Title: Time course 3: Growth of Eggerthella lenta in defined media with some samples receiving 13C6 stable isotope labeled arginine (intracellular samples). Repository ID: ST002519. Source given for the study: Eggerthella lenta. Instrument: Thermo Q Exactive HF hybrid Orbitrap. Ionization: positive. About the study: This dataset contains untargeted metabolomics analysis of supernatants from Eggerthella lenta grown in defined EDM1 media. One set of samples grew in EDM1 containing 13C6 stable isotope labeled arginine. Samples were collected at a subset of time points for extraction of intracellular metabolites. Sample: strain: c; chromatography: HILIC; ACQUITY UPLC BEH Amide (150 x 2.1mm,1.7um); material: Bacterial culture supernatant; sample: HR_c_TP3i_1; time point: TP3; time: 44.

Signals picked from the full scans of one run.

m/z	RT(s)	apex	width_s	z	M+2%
196.1521	347	6.3e4	8	-	-
206.0668	347	4.2e4	13	-	-
182.9951	348	5.2e4	7	-	-
118.0679	349	5.9e4	11	-	-
152.0707	349	5.3e4	3	-	-
194.1592	349	4.4e4	6	-	-
490.2864	349	4.0e4	4	-	-
120.1036	350	1.5e5	5	-	-
84.0809	350	1.1e5	26	-	-
214.0534	350	9.0e4	18	-	-
152.0475	350	7.3e4	124	-	-
446.2602	350	4.0e4	4	-	-
77.0390	350	6.4e5	3	1	-
214.1495	350	2.5e5	10	-	-
101.0792	350	1.4e5	49	-	-
214.1304	350	7.2e4	18	-	-
213.9682	350	5.0e4	13	-	-
260.1513	350	4.0e4	9	-	-
106.0499	351	4.1e4	3	-	-
402.2339	352	6.7e4	6	-	-
231.1294	352	6.4e4	4	-	-
254.2233	352	5.8e4	76	-	-
188.1289	352	4.3e4	15	-	-
141.9662	352	5.3e4	5	-	-
214.0545	353	7.5e4	16	-	-
159.0266	353	5.7e4	9	-	-
60.0446	354	4.3e5	6	-	-
214.1456	354	3.1e5	6	-	-
214.0293	354	2.3e5	4	-	-
358.2077	354	1.2e5	6	-	-
258.1270	354	8.1e4	48	-	-
196.1523	354	7.3e4	17	-	-
584.3572	354	5.2e4	28	-	-
158.0194	354	5.0e4	17	-	-
235.1188	354	4.6e4	2	-	-
214.1123	355	2.4e5	14	-	-
143.9593	355	1.5e5	26	-	-
186.1130	355	1.1e5	4	-	-
292.1756	355	1.0e5	3	-	-
103.0867	355	4.3e4	45	-	-
106.0499	355	4.3e4	6	-	-
142.0040	355	1.9e5	93	-	-
314.1811	355	1.8e5	6	-	-
78.0422	355	5.1e4	2	-	-
214.0635	356	1.2e5	7	-	-
197.1683	356	1.1e5	23	-	-
196.1615	356	2.0e5	10	-	-
214.1405	356	1.0e5	14	-	-
214.0441	356	7.1e4	6	-	-
231.1029	356	6.6e4	21	-	-
294.1736	358	4.6e4	25	-	-
142.0977	358	4.0e4	43	-	-
196.1191	359	7.0e4	42	-	-
198.1959	359	6.6e4	6	-	-
324.1843	359	4.6e4	28	-	-
182.9950	359	3.9e4	6	-	-
60.0645	359	3.1e5	4	-	-
251.1754	359	5.0e4	3	-	-
98.5122	360	3.0e5	12	-	-
103.9557	360	2.1e5	27	-	-
106.0864	360	9.2e4	5	-	-
226.0904	360	8.4e4	4	-	-
214.0705	360	3.4e5	11	-	-
240.2069	362	6.8e4	36	-	-
159.0267	362	4.4e4	11	-	-
214.0566	362	8.3e4	11	-	-
273.2071	362	6.0e4	3	2	-
320.8841	364	4.0e4	23	-	-
72.0809	364	6.3e5	3	-	-
215.1038	364	1.1e5	7	-	-
198.1955	364	7.6e4	9	-	-
231.1300	364	6.9e4	22	-	-
214.0352	365	2.1e5	6	-	-
150.0585	365	1.3e5	47	-	-
216.1604	365	4.6e4	3	-	-
540.3312	365	4.0e4	3	-	-
198.1770	366	2.7e5	24	-	-
196.1615	366	2.2e5	11	-	-
90.0915	366	1.7e5	6	-	-
265.1774	366	9.5e4	27	-	-
77.0374	366	9.0e4	9	-	-
228.2330	366	4.9e4	10	-	-
184.1337	366	4.3e4	13	-	-
214.1397	366	4.2e4	4	-	-
196.1805	366	2.0e5	29	-	-
319.2051	366	1.1e5	3	-	-
196.1561	366	8.7e4	12	-	-
277.8605	366	5.5e4	36	-	-
194.1388	366	3.9e4	46	-	-
214.1157	367	1.3e5	8	-	-
158.0241	367	1.3e5	4	-	-
362.7594	367	2.0e5	5	2	-
242.1762	367	9.9e4	5	-	-
213.9745	367	5.6e4	5	-	-
214.1120	368	2.0e5	3	-	-
213.2071	368	6.8e4	13	-	-
256.8510	369	1.9e5	4	3	-
215.1044	369	1.2e5	13	-	-
336.5684	369	7.3e4	4	-	-
504.3489	369	5.5e4	4	-	-
209.9460	369	5.0e4	53	-	-
158.0196	369	4.8e4	4	-	-
214.2121	369	4.7e4	4	-	-
110.0602	369	4.5e4	17	-	-
384.7727	369	6.6e5	4	2	-
214.0302	369	2.7e5	4	-	-
526.3620	369	1.9e5	4	2	-
214.0577	369	1.1e5	17	-	-
140.0899	369	7.6e4	4	-	-
584.3573	369	5.3e4	3	-	-
198.1737	369	4.2e4	5	-	-
116.0820	370	6.2e5	3	1	-
120.1018	370	4.4e5	4	-	-
351.2438	370	3.4e5	4	3	-
119.0920	370	8.7e4	3	-	-
102.0848	370	7.2e4	2	-	-
196.2208	370	6.5e4	15	-	-
221.1702	371	6.1e5	5	2	-
118.0680	371	4.7e4	7	-	-
209.0923	371	3.9e4	11	-	-
215.1053	371	1.1e5	8	-	-
214.1226	371	6.1e4	7	-	-
214.0535	371	5.5e4	6	-	-
62.0563	372	6.6e4	4	-	-
223.0545	372	5.9e4	15	-	-
74.0998	372	4.7e4	6	-	-
445.6365	373	1.3e5	5	3	-
214.1194	373	1.2e5	3	-	-
485.3593	373	9.9e4	4	-	-
244.1861	373	6.4e4	5	-	-
334.4794	373	6.4e4	8	-	-
74.0930	373	4.7e4	9	-	-
214.0323	374	3.1e5	13	-	-
214.9725	374	1.6e5	14	-	-
213.2124	374	1.6e5	18	-	-
199.1575	374	1.4e5	3	-	-
244.1561	374	1.4e5	4	-	-
196.1838	374	7.8e4	4	-	-
351.1953	374	6.9e4	4	-	-
170.0929	374	4.3e4	3	-	-
75.0999	374	3.4e5	18	-	-
73.0762	374	2.4e5	18	-	-
214.1090	375	3.5e5	4	-	-
116.1071	375	1.5e5	24	-	-
214.0603	375	9.6e4	6	-	-
195.1234	375	7.0e4	11	-	-
355.8769	375	6.1e4	33	-	-
214.0672	376	2.0e5	19	-	-
216.0811	376	9.6e4	4	-	-
93.0739	376	7.4e4	55	-	-
74.0941	376	7.1e4	4	-	-
207.1128	376	6.2e4	4	-	-
158.0194	376	5.3e4	26	-	-
90.0551	376	4.3e5	26	-	-
196.1593	376	2.2e5	57	-	-
286.2143	376	1.9e5	3	-	-
198.1815	376	1.4e5	4	-	-
104.0707	376	1.0e5	16	-	-
140.9965	376	9.2e4	4	-	-
231.1030	376	6.9e4	34	-	-
214.1350	376	5.0e4	14	-	-
213.9746	376	5.0e4	24	-	-
343.2122	376	4.3e4	87	-	-
230.1406	377	8.0e4	7	-	-
200.0743	377	6.5e4	23	-	-
233.1221	377	6.5e4	51	-	-
214.0491	377	5.1e4	7	-	-
214.0404	377	4.8e4	5	-	-
193.9299	377	4.7e4	36	-	-
182.1654	377	4.7e4	12	-	-
159.0267	377	4.7e4	21	-	-
214.0706	378	3.6e5	11	-	-
214.1473	378	3.3e5	24	-	-
60.0446	378	3.0e5	6	-	-
119.0856	378	6.9e4	27	-	-
219.0482	378	6.4e4	22	-	-
261.1271	379	2.7e5	6	-	-
92.0370	379	2.6e5	10	-	-
196.1782	379	1.7e5	17	-	-
142.9615	379	9.7e4	6	-	-
197.1684	379	9.5e4	15	-	-
78.0422	379	4.4e4	7	-	-
213.8685	379	3.9e4	10	-	-
60.0559	379	4.9e5	13	-	-
90.0551	379	4.0e5	10	-	-
73.0761	379	2.3e5	3	-	-
70.0653	379	2.2e5	5	-	-
196.1520	379	7.4e4	15	-	-
196.1869	380	6.7e4	21	-	-
158.0239	380	1.3e5	5	-	-
196.1615	381	2.4e5	6	-	-
214.1497	381	2.2e5	7	-	-
244.1560	381	8.4e4	3	-	-
146.1178	381	4.9e4	5	-	-
270.1551	382	2.2e5	5	-	-
253.1280	382	1.5e5	5	-	-
136.0971	382	7.9e4	5	-	-
77.0374	382	6.6e4	8	-	-
173.1285	383	1.8e5	4	-	-
214.0601	383	9.9e4	3	-	-
213.2079	383	7.4e4	6	-	-
198.1960	383	6.6e4	20	-	-
231.1302	383	6.0e4	16	-	-
78.0422	383	4.5e4	4	-	-
106.0864	383	2.2e5	8	-	-
86.0602	383	1.7e5	15	-	-
238.1602	383	8.8e4	3	-	-
73.0762	384	2.2e5	5	-	-
214.1265	384	5.5e4	10	-	-
184.1815	384	4.4e4	37	-	-
606.3706	384	4.0e4	21	-	-
154.1227	384	3.9e4	20	-	-
60.0446	384	3.1e5	3	-	-
118.0674	385	7.2e4	7	-	-
214.1122	386	2.2e5	11	-	-
215.0807	386	8.5e4	19	-	-
88.0758	387	2.7e5	18	-	-
73.0761	387	2.2e5	3	-	-
170.0273	387	6.6e4	22	-	-
60.0446	388	2.8e5	12	-	-
150.0584	388	1.4e5	10	-	-
216.0809	388	1.1e5	13	-	-
196.1213	388	6.4e4	7	-	-
254.2270	388	5.8e5	3	-	-
196.1870	388	5.3e4	10	-	-
196.1176	389	5.9e4	8	-	-
118.0688	389	5.5e4	17	-	-
239.1495	389	3.9e4	9	-	-
90.0551	390	3.8e5	3	-	-
180.1021	390	3.3e5	3	-	-
73.0762	390	2.6e5	15	-	-
106.0864	390	2.0e5	5	-	-
197.1682	390	1.1e5	12	-	-
196.1836	390	6.9e4	20	-	-
274.2744	390	5.2e4	13	-	-
158.0236	390	1.1e5	5	-	-
214.1234	390	8.9e4	20	-	-
214.0534	390	6.5e4	14	-	-
196.2202	390	6.0e4	35	-	-
230.1405	391	5.2e4	9	-	-
215.1506	391	4.0e4	24	-	-
267.2138	392	1.4e5	3	-	-
260.1512	392	5.1e4	36	-	-
159.1494	392	4.5e4	12	-	-
87.0941	392	4.4e4	8	-	-
190.1074	392	3.9e4	3	-	-
146.1178	392	2.9e5	4	-	-
70.0653	392	2.7e5	15	-	-
150.0584	392	1.6e5	3	-	-
214.0486	392	5.4e4	6	-	-
214.2107	392	4.0e4	20	-	-
75.0999	393	4.7e5	2	-	-
120.0657	393	2.3e5	36	-	-
145.1702	393	1.4e5	23	-	-
214.9717	393	1.3e5	5	-	-
84.0809	393	9.3e4	27	-	-
195.1233	393	4.7e4	7	-	-
214.0568	394	1.2e5	9	-	-
76.0758	394	9.8e4	3	-	-
174.9535	394	9.5e4	23	-	-
64.0159	394	5.8e4	23	-	-
133.9271	394	4.4e4	14	-	-
131.9299	394	1.6e5	25	-	-
159.0267	394	4.3e4	11	-	-
157.1086	395	2.5e5	4	-	-
214.1510	395	1.7e5	5	-	-
163.1289	395	1.2e5	4	-	-
196.1530	396	6.1e4	12	-	-
74.1081	396	4.7e4	21	-	-
90.0551	396	4.2e5	31	-	-
215.1046	396	8.2e4	6	-	-
166.1075	396	4.9e4	8	-	-
198.1769	397	2.2e5	7	-	-
713.0677	397	1.7e5	5	-	-
711.0711	397	1.6e5	5	-	-
715.0649	397	1.0e5	4	-	-
709.0742	397	7.2e4	3	-	-
159.0266	397	5.0e4	6	-	-
360.2017	398	9.4e4	3	-	-
338.0510	398	4.2e4	3	-	-
717.0626	398	6.1e4	6	-	-
60.0446	400	2.7e5	24	-	-
198.1954	400	4.8e4	5	-	-
84.9113	400	2.6e5	2	-	-
132.1045	400	4.4e4	25	-	-
214.1442	401	2.0e5	11	-	-
85.0761	401	1.4e5	32	-	-
86.9087	401	1.0e5	5	-	-
198.9073	401	5.2e4	7	-	-
196.9101	401	4.4e4	10	-	-
77.0389	402	6.4e5	5	1	-
210.1127	402	3.8e5	3	-	-
196.1615	402	2.3e5	19	-	-
197.1683	402	7.3e4	13	-	-
184.9333	402	6.2e4	7	-	-
206.0853	402	4.7e4	9	-	-
214.1500	403	2.4e5	9	-	-
214.0671	403	1.9e5	7	-	-
191.0845	403	5.8e4	3	-	-
141.1388	403	5.3e4	24	-	-
196.1867	403	4.8e4	13	-	-
215.0771	403	4.1e4	16	-	-
128.1184	403	2.8e5	30	1	-
150.1253	403	2.5e5	3	-	-
95.0493	403	2.2e5	84	-	-
88.0758	403	1.9e5	9	-	-
85.0761	403	1.6e5	17	-	-
145.1086	403	1.2e5	3	-	-
196.1560	403	7.7e4	6	-	-
195.1231	403	4.4e4	11	-	-
214.2033	403	4.1e4	14	-	-
214.0706	404	3.2e5	4	-	-
214.1122	404	2.2e5	13	-	-
198.1769	404	2.0e5	5	-	-
196.1805	404	1.5e5	24	-	-
101.1075	404	1.4e5	44	-	-
215.1046	404	9.3e4	9	-	-
214.9776	404	8.5e4	9	-	-
213.2073	404	8.4e4	5	-	-
214.0491	404	6.9e4	4	-	-
198.1961	404	5.8e4	11	-	-
231.1291	404	5.6e4	4	-	-
195.1228	404	4.5e4	11	-	-
214.0533	405	5.5e4	14	-	-
64.0159	405	4.3e4	4	-	-
130.0653	406	8.6e4	6	-	-
159.0918	407	1.5e5	3	-	-
146.0602	407	1.0e5	4	-	-
175.1191	407	5.0e4	2	-	-
119.0855	407	4.6e4	5	-	-
112.8958	407	3.1e5	3	-	-
265.1119	407	1.8e5	4	-	-
114.8929	407	9.6e4	3	-	-
144.0810	407	8.5e4	4	-	-
231.1300	407	5.9e4	7	-	-
217.0980	407	5.8e4	60	-	-
171.1129	407	5.7e4	4	-	-
206.0950	407	5.6e4	3	-	-
281.0093	408	4.4e5	2	-	-
149.0599	408	4.3e5	3	-	-
107.0493	408	2.9e5	4	-	-
91.0543	408	1.9e5	4	-	-
105.0449	408	1.4e5	43	-	-
214.1211	408	7.8e4	13	-	-
379.1691	408	6.3e4	3	-	-
266.1519	408	5.6e4	3	-	-
364.9707	408	5.2e4	3	-	-
131.0494	409	4.9e5	3	1	-
325.9599	409	3.1e5	3	-	-
409.9212	409	3.0e5	3	1	32
167.0834	409	2.5e5	4	-	-
214.0294	409	1.8e5	5	-	-
203.2236	409	1.7e5	8	-	-
493.8825	409	9.9e4	2	-	-
327.9580	409	7.2e4	2	-	-
93.0700	409	5.6e4	3	-	-
60.4987	409	4.1e4	2	-	-
280.8188	409	6.4e4	2	-	-
208.1808	409	6.0e4	5	-	-
166.6898	409	4.7e4	3	-	-
165.4860	409	3.9e4	3	-	-
214.1089	410	3.3e5	10	-	-
380.2184	410	1.6e5	3	-	-
79.9898	410	1.3e5	6	-	-
209.1021	410	6.9e4	4	-	-
197.0685	410	5.1e4	6	-	-
458.7706	411	3.0e5	8	-	-
374.8090	411	2.2e5	9	-	-
542.7323	411	2.2e5	6	1	51
236.1411	411	2.1e5	6	1	-
247.0581	411	2.1e5	5	-	-
198.1769	411	1.6e5	6	-	-
460.7689	411	1.3e5	8	-	-
201.0888	411	1.2e5	5	-	-
626.6938	411	1.2e5	6	-	-
156.0424	411	8.9e4	6	-	-
710.6546	411	8.9e4	6	-	-
376.8072	411	8.8e4	7	-	-
63.0104	411	8.1e4	6	-	-
794.6161	411	7.6e4	5	1	54
628.6920	411	6.3e4	7	-	-
63.0115	411	5.9e4	7	-	-
294.8435	411	5.6e4	4	-	-
126.9210	411	5.4e4	4	-	-
213.2075	411	5.1e4	4	-	-
214.9776	411	4.7e4	4	-	-
196.1557	412	5.8e4	4	-	-
214.0352	412	2.1e5	15	-	-
421.2371	412	5.6e4	4	-	-
712.6533	412	5.4e4	4	-	-
140.9961	412	4.7e4	6	-	-
214.1361	412	4.4e4	6	-	-
214.0410	412	4.0e4	9	-	-
880.5763	412	3.9e4	4	-	-
158.0242	414	1.1e5	13	-	-
197.1682	414	5.8e4	8	-	-
214.0320	414	3.1e5	21	-	-
196.1593	414	1.4e5	55	-	-
117.1388	414	6.2e4	49	-	-
159.0267	414	4.0e4	28	-	-
